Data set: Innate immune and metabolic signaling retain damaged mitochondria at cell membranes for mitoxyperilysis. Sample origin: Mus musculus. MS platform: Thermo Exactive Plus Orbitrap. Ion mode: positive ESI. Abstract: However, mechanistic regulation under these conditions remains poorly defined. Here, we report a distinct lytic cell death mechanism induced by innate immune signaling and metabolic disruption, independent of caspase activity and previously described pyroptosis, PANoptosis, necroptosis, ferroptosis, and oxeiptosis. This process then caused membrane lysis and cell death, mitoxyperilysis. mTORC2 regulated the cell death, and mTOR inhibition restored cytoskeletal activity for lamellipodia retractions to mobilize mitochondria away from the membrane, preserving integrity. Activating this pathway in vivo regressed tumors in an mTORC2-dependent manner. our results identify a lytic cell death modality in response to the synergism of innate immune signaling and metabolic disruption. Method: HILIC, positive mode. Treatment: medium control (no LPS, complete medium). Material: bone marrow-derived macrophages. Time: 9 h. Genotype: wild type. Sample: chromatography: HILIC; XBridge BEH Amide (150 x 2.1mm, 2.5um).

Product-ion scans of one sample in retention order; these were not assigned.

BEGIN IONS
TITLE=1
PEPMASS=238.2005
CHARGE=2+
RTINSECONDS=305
57.0337 6
59.0494 100
60.0527 30
100.0393 6
103.0753 7
104.0786 4
117.0908 4
167.1542 7
END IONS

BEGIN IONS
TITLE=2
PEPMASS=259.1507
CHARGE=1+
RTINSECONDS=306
259.1511 100
END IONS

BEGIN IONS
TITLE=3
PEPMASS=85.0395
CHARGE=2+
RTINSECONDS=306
68.0496 1
85.0396 100
END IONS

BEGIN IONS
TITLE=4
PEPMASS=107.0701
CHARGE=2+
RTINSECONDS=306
66.0339 100
79.0542 6
89.0596 12
91.0542 7
119.0602 3
END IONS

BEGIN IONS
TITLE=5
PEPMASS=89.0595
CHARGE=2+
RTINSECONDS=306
54.4100 3
54.5335 4
54.9770 4
55.5755 4
57.8299 4
59.1580 4
61.3265 4
62.5541 4
70.4953 4
71.0685 10
71.6185 5
72.0444 10
72.0807 21
74.0326 4
76.5910 5
78.9811 5
82.0127 5
89.0596 100
94.4649 4
96.9012 5
109.9694 5
END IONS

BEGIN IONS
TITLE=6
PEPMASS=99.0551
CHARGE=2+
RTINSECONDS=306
53.0025 3
53.0388 1
54.0341 2
55.0375 3
55.0545 1
56.0497 10
57.0338 6
57.0450 22
57.0575 4
58.0290 41
58.0528 7
58.0654 6
67.0543 2
70.0650 2
71.0492 4
71.0604 4
71.0684 2
72.0444 24
72.0684 1
79.0542 3
81.0447 1
81.0698 7
82.0417 2
82.0480 11
82.0650 6
99.0552 100
END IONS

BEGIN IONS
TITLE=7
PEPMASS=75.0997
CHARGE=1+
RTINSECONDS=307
58.0290 1
75.0997 100
END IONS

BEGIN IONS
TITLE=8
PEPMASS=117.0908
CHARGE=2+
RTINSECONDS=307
57.0338 2
58.0654 2
59.0494 100
72.0808 4
73.0841 5
100.1120 3
END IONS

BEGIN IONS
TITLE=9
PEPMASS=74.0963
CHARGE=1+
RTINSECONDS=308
74.0964 100
END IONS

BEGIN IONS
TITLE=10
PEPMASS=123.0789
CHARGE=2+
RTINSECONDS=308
82.0525 100
123.0803 25
END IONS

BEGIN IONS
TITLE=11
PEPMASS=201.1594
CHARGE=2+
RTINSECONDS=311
56.0498 3
58.0654 6
74.0600 100
102.0548 3
112.0756 21
123.1168 16
138.1277 8
156.1382 4
168.1382 7
201.1597 79
END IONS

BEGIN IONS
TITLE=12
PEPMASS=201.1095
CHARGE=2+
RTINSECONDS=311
56.0498 3
58.0654 7
74.0600 100
102.0549 3
112.0756 19
123.1168 16
138.1277 8
156.1382 4
168.1383 6
201.1097 51
END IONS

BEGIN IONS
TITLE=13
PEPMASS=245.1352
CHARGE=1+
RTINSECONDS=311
74.0600 1
86.0963 1
245.1355 100
END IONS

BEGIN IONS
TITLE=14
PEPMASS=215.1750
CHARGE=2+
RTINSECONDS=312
56.0498 3
58.0654 8
74.0600 100
84.0807 5
100.0757 3
123.0804 3
123.1167 9
126.0913 13
138.1277 5
156.1382 5
182.1539 6
215.1752 50
END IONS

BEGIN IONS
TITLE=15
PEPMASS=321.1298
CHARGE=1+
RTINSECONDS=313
187.0575 2
321.1302 100
END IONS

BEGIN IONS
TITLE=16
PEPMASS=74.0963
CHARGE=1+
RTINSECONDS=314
74.0964 100
END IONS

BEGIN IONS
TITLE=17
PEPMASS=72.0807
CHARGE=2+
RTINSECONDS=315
55.0545 10
57.0576 3
72.0808 100
END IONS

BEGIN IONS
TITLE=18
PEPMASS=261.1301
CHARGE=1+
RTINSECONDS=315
261.1304 100
END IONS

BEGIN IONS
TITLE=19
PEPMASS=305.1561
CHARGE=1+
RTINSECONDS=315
305.1564 100
END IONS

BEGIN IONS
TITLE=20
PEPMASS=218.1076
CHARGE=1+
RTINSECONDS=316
78.9589 2
177.0498 1
218.1078 100
END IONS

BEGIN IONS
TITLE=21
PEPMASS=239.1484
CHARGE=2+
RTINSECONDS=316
89.0597 100
107.0702 2
127.0727 14
133.0859 16
END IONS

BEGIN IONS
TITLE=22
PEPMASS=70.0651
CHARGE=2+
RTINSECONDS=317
55.0419 4
68.0496 6
70.0652 100
END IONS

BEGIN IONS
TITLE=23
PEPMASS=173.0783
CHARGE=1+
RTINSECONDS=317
100.1120 1
173.0784 100
END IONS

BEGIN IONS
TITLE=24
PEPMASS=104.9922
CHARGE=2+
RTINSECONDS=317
52.2681 71
54.7566 83
55.7494 70
58.0273 72
59.5197 79
62.1895 74
62.9293 82
64.1716 83
66.2194 72
68.4827 79
70.8310 79
80.3418 100
102.1188 83
108.4262 89
END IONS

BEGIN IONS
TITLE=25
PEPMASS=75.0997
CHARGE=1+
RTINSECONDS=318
75.0998 100
END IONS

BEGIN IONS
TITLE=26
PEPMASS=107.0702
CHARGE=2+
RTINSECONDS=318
53.3993 2
54.3949 2
55.5977 2
63.0442 6
64.6289 3
72.7642 3
75.1532 2
75.5633 2
79.0541 4
83.9176 3
89.0596 100
91.0541 19
105.0701 4
107.0700 3
120.5659 3
END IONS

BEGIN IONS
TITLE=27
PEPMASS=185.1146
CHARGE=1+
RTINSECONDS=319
72.0808 2
79.8970 1
81.0669 1
92.9781 1
103.1282 1
114.0912 1
118.1599 1
141.1387 2
173.0521 1
185.1148 100
END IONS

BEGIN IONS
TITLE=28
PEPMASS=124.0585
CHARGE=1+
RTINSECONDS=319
80.0494 2
81.0528 7
97.0477 2
107.0320 1
124.0586 100
END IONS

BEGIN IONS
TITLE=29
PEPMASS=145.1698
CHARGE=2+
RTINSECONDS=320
58.0654 60
62.9292 14
72.0808 7
86.0600 3
100.1120 100
103.9554 5
121.9661 96
145.1699 19
END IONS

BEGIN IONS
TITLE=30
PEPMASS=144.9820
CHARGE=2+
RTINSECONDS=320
58.0654 55
62.9292 14
72.0808 5
86.0600 3
100.1120 100
103.9554 4
121.9661 96
END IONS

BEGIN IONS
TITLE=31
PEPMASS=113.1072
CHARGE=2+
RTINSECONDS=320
53.0389 3
56.0498 5
58.0654 7
68.0495 2
70.0652 99
72.0808 9
79.0542 5
81.0573 3
96.0807 100
113.1073 80
END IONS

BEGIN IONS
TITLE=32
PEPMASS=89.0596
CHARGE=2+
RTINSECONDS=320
55.0545 29
71.0685 9
72.0445 16
72.0808 100
89.0597 63
END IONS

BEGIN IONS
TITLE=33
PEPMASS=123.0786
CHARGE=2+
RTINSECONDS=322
78.0337 7
80.0494 100
96.0443 21
106.0286 8
END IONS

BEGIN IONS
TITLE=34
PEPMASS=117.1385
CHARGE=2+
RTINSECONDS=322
55.0545 2
58.0654 65
72.0808 45
73.0841 20
100.1120 100
117.1386 28
END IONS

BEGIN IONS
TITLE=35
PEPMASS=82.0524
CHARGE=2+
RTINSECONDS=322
54.0341 37
54.2178 5
55.0375 72
56.9295 5
59.1825 5
60.2566 6
61.5108 5
64.9968 8
67.0291 27
67.0417 13
67.3883 5
76.7876 5
82.0525 100
92.4436 6
97.7821 5
END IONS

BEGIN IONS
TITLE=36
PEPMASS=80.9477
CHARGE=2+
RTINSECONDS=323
54.0342 100
79.0542 3
80.9478 40
END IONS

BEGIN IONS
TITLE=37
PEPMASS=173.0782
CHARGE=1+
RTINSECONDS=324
58.0654 3
86.0964 1
100.1121 4
128.1433 2
173.0785 100
END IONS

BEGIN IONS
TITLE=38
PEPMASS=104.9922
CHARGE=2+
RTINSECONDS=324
52.4293 52
53.3422 46
56.1782 45
56.1807 46
56.2178 54
57.8522 48
58.4842 44
59.4497 51
62.6671 50
62.9292 100
69.2137 56
75.5916 50
76.2659 51
79.0542 57
END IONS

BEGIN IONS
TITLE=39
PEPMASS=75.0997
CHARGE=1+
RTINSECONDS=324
75.0998 100
END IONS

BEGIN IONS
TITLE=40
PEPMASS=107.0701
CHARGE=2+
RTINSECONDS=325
52.6551 3
53.0526 2
62.2338 3
63.0442 9
63.6302 3
66.0339 27
66.0928 4
79.0542 7
88.9512 3
89.0597 100
91.0542 16
91.6227 4
93.8288 3
96.4994 3
97.7325 4
97.7389 3
98.2330 4
105.0699 4
105.2159 3
END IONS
